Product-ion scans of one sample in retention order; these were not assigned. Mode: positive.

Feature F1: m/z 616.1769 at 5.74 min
616.1777 [1000] 557.1644 [318] 558.1673 [127] 614.1807 [69] 559.1716 [23]
555.1685 [23] 498.1506 [13] 556.1682 [10]

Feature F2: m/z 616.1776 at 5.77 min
616.1776 [1000] 557.1642 [339] 558.1669 [135] 614.1816 [67] 555.1687 [28]
559.1706 [22] 498.1480 [13]

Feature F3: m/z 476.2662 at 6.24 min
255.2334 [1000] 256.2367 [222] 476.2639 [178] 102.0909 [78] 405.1621 [72]
337.2747 [70] 352.2854 [51] 206.0694 [44] 423.1757 [44] 387.1547 [30]

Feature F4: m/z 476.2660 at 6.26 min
255.2327 [1000] 476.2641 [214] 256.2368 [163] 423.1700 [148] 405.1622 [115]
102.0918 [90] 352.2840 [53] 337.2743 [50] 406.1678 [47] 387.1503 [37]
313.2788 [31]

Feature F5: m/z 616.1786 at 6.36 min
616.1765 [1000] 557.1638 [263] 540.0042 [130] 558.1723 [106] 475.9951 [96]
614.1776 [94] 558.0165 [81] 477.9868 [57] 393.9701 [47] 455.9756 [42]

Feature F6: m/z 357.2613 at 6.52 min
357.2614 [1000] 255.2336 [188] 282.2815 [79] 262.9215 [57] 269.2466 [46]
297.9005 [43] 256.2347 [40]

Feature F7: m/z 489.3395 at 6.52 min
489.3405 [1000] 269.2480 [221] 437.1900 [96] 419.1772 [88] 428.8557 [35]
401.1654 [26] 270.2535 [23] 102.0926 [21] 421.1721 [21] 366.3004 [18]
446.8647 [16]

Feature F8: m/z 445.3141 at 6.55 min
445.3143 [1000] 419.1803 [55] 443.2089 [30] 437.1936 [28]

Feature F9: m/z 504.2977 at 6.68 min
283.2633 [1000] 504.2976 [285] 284.2672 [212] 102.0912 [100] 380.3149 [55]
222.0409 [32] 285.2696 [31]

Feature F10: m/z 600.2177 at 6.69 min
283.2641 [1000] 476.2365 [406] 284.2675 [216] 494.2455 [208] 504.2974 [162]
600.2198 [125] 331.2175 [113] 477.2405 [96] 313.2079 [64] 396.2805 [63]
495.2502 [60] 332.2167 [51] 283.2202 [42] 478.2387 [41] 505.2961 [41]
512.2549 [31]

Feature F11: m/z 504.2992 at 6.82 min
283.2648 [1000] 504.2976 [224] 284.2678 [203] 380.3121 [91] 102.0897 [73]
228.9729 [45] 104.1087 [43] 184.0729 [36] 283.2127 [36] 246.9801 [31]

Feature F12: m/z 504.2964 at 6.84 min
283.2639 [1000] 504.2978 [259] 284.2674 [233] 102.0917 [91] 380.3141 [60]

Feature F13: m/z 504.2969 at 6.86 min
283.2642 [1000] 504.2975 [221] 284.2672 [213] 102.0918 [98] 380.3132 [56]

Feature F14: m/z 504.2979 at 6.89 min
283.2640 [1000] 284.2668 [257] 504.2982 [244] 102.0920 [122] 380.3132 [69]
206.0718 [59]

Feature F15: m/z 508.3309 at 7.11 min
309.2790 [1000] 310.2832 [156] 508.3284 [93] 244.0863 [47] 428.3723 [43]
367.3235 [32] 392.8595 [31]

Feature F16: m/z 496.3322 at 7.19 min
297.2805 [1000] 283.2648 [430] 298.2824 [231] 284.2670 [94] 496.3332 [69]
494.5700 [62]

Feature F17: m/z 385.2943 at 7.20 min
385.2939 [1000] 283.2642 [921] 303.1862 [280] 284.2693 [235] 285.2712 [52]

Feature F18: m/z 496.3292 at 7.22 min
283.2628 [1000] 297.2783 [397] 284.2686 [216] 298.2826 [125] 494.5671 [95]
230.0717 [70] 496.3345 [58] 178.1454 [32]

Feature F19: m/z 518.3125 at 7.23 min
283.2655 [1000] 518.3162 [598] 297.2814 [515] 284.2661 [265] 116.1055 [215]
449.2004 [172] 298.2835 [168] 436.3399 [161] 394.3271 [127] 395.3386 [96]
467.2038 [90] 102.0882 [73]

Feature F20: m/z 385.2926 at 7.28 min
385.2939 [1000] 283.2628 [265] 284.2659 [69] 332.8922 [49]

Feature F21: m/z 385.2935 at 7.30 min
385.2944 [1000] 283.2624 [198] 297.2753 [106] 355.2184 [80] 284.2701 [58]
329.8845 [51]

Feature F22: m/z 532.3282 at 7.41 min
311.2947 [1000] 532.3276 [284] 312.2976 [205] 102.0911 [146] 331.2176 [80]
408.3427 [43] 313.2976 [36]

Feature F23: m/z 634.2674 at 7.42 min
311.2953 [1000] 634.2662 [408] 510.2841 [366] 312.2973 [243] 204.0294 [152]
368.3549 [141] 511.2873 [105] 142.9389 [51] 369.3556 [42] 512.2855 [39]
313.3039 [35]

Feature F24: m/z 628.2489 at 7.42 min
311.2951 [1000] 504.2666 [496] 312.2978 [233] 532.3287 [158] 359.2476 [139]
522.2789 [131] 628.2499 [116] 505.2729 [112] 341.2344 [94] 424.3104 [79]
533.3273 [57] 523.2787 [52] 425.3134 [42] 360.2503 [32] 548.2991 [31]

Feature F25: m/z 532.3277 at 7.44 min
311.2956 [1000] 532.3288 [365] 312.2979 [299] 102.0917 [98] 331.2195 [72]
408.3370 [58] 313.2998 [58]

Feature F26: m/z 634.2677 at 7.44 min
311.2956 [1000] 634.2686 [397] 510.2836 [351] 312.2990 [268] 204.0300 [175]
368.3528 [152] 511.2875 [119] 142.9393 [44] 369.3598 [40]

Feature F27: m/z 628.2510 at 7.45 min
311.2938 [1000] 504.2669 [536] 312.2981 [293] 532.3255 [198] 359.2477 [150]
628.2502 [143] 522.2770 [121] 341.2419 [109] 505.2670 [97] 424.3095 [81]
523.2811 [79] 625.0331 [78] 102.0930 [55] 548.3013 [46] 533.3262 [44]
534.3273 [40] 506.2594 [39]

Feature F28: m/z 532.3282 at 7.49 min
311.2957 [1000] 532.3286 [320] 312.2984 [221] 102.0919 [111] 408.3457 [71]

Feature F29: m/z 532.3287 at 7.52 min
311.2954 [1000] 532.3279 [347] 312.2993 [240] 102.0911 [89] 206.0700 [68]
408.3459 [66]

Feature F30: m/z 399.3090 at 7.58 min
399.3089 [1000] 311.2955 [32] 283.2673 [14] 329.2069 [14] 339.2173 [12]
311.1908 [11] 217.1096 [11]

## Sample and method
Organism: Mus musculus
Mass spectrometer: impact
Study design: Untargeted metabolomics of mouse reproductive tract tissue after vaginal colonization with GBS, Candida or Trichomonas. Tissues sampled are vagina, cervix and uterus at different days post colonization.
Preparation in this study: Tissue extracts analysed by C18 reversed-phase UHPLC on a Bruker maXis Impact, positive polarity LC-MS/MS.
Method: C18 RP-UHPLC positive maXis Impact
Material: vagina
Treatment: GBS colonization
MassIVE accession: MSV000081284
